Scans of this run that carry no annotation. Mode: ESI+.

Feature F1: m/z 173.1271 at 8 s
(54.9375 11.1%) / (67.0546 4.5%) / (69.9584 36.5%) / (71.9400 24.3%) / (85.0625 2.5%) / (89.0319 37.3%) / (91.0531 3.9%) / (98.9676 5.4%) / (109.0989 4.3%) / (112.9167 34.7%) / (112.9317 13.0%) / (112.9653 5.8%) / (113.9464 95.2%) / (113.9701 2.9%) / (115.0795 11.7%) / (131.0753 32.7%) / (131.0811 4.7%) / (131.9531 3.1%) / (143.0780 3.3%) / (154.9263 42.4%) / (154.9722 100.0%)

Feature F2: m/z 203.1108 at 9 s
(60.0494 15.3%) / (71.9510 3.1%) / (82.9998 100.0%) / (101.0087 65.7%) / (101.9490 13.7%) / (102.0920 10.6%) / (117.0713 2.7%) / (123.0779 2.7%) / (128.9476 7.0%) / (142.0319 4.4%) / (143.0173 11.8%) / (143.0274 10.3%) / (143.0558 86.3%) / (157.0943 4.6%) / (161.0953 21.9%) / (161.9690 19.6%) / (162.0067 7.8%) / (175.0781 3.3%) / (184.9941 1.7%)

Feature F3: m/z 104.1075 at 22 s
(56.0486 1.2%) / (58.0650 21.6%) / (59.0739 2.1%) / (60.0801 32.1%) / (104.1041 100.0%)

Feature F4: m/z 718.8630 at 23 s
(112.8952 18.0%) / (136.9381 7.7%) / (218.9438 12.3%) / (268.8278 4.6%) / (276.9020 27.5%) / (284.8039 5.0%) / (284.9733 6.0%) / (292.8757 55.0%) / (300.9429 20.2%) / (316.9246 6.1%) / (374.8768 5.3%) / (382.9421 9.0%) / (398.9248 5.6%) / (440.9097 15.0%) / (456.8788 29.2%) / (464.9500 9.7%) / (464.9715 4.2%) / (472.8505 4.4%) / (480.9279 4.5%) / (522.9078 6.7%) / (538.8806 43.9%) / (538.9357 4.3%) / (554.8563 31.4%) / (554.9976 5.4%) / (562.9244 13.6%) / (620.8912 23.2%) / (636.8531 21.8%) / (718.8635 100.0%)

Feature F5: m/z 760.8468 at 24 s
(136.9397 59.6%) / (218.9394 47.0%) / (220.9443 38.7%) / (234.9148 27.6%) / (260.9248 26.8%) / (268.9965 24.0%) / (276.8967 28.4%) / (292.8731 38.7%) / (300.9452 53.3%) / (302.9466 37.8%) / (316.9206 71.3%) / (318.9156 58.5%) / (398.9257 34.4%) / (416.8664 49.3%) / (480.9242 49.2%) / (482.8988 23.1%) / (482.9171 52.8%) / (498.8816 31.1%) / (498.9059 27.3%) / (564.7463 40.1%) / (564.9138 53.1%) / (580.7198 29.8%) / (580.8983 100.0%) / (596.8757 33.0%) / (604.9150 34.6%) / (662.9036 31.9%) / (662.9223 26.1%) / (700.8228 32.8%)

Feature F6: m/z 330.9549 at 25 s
(56.9693 2.4%) / (98.9855 5.5%) / (105.9937 2.0%) / (114.8922 5.7%) / (124.0089 4.3%) / (125.9854 2.7%) / (136.9391 3.4%) / (149.0277 3.5%) / (150.9767 12.2%) / (154.0182 4.2%) / (163.0504 3.1%) / (166.9487 100.0%) / (179.0465 2.6%) / (181.0588 4.5%) / (181.0708 1.9%) / (183.0441 6.5%) / (195.0432 5.4%) / (198.0037 4.1%) / (205.0286 2.1%) / (207.0441 18.9%) / (225.0506 18.4%) / (248.9631 3.0%) / (249.0505 2.3%) / (251.0335 8.7%) / (252.9962 3.8%) / (269.0422 20.4%) / (271.0256 8.7%) / (287.0562 28.1%)

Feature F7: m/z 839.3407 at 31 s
(425.1356 38.4%) / (453.1671 100.0%) / (839.3400 17.5%)

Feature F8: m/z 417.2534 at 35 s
(91.0540 3.1%) / (92.0567 1.1%) / (107.0866 2.4%) / (108.0893 1.2%) / (115.0533 1.5%) / (117.0705 1.8%) / (118.0723 1.6%) / (119.0852 100.0%) / (120.0880 63.3%) / (121.0922 15.3%) / (133.0643 2.1%) / (134.0694 1.1%) / (135.0789 5.8%) / (136.0809 4.6%) / (137.0839 1.2%) / (282.1412 1.8%) / (283.1392 1.4%) / (297.1226 1.7%) / (357.1552 1.1%) / (399.2142 2.3%)

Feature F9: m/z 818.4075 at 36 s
(105.0686 1.6%) / (119.0849 9.9%) / (135.0801 2.7%) / (267.1218 1.9%) / (281.1379 5.2%) / (387.1780 28.9%) / (397.2013 1.0%) / (404.2063 16.1%) / (415.2113 100.0%) / (432.2374 52.9%) / (818.4090 31.2%)

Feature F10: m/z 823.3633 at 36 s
(409.1604 22.3%) / (437.1925 100.0%) / (453.1626 1.4%) / (823.3645 32.8%)

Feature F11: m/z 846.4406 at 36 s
(119.0852 13.4%) / (135.0798 4.2%) / (281.1375 8.7%) / (295.1164 2.5%) / (397.1990 2.8%) / (413.8931 1.3%) / (415.2104 100.0%) / (432.2376 51.8%) / (846.4405 24.1%)

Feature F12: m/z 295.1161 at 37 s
(69.0373 2.7%) / (84.0794 3.0%) / (97.0294 7.4%) / (105.0703 4.4%) / (107.0844 5.6%) / (127.0381 6.1%) / (133.0651 100.0%) / (133.1014 2.5%) / (147.1130 3.9%) / (161.0992 2.7%) / (162.1063 5.5%) / (222.1220 6.4%) / (231.2142 6.5%) / (247.0934 13.5%) / (259.2132 7.8%) / (277.1014 7.2%) / (277.2161 32.0%) / (295.1185 56.4%)

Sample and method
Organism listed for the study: Homo sapiens
Study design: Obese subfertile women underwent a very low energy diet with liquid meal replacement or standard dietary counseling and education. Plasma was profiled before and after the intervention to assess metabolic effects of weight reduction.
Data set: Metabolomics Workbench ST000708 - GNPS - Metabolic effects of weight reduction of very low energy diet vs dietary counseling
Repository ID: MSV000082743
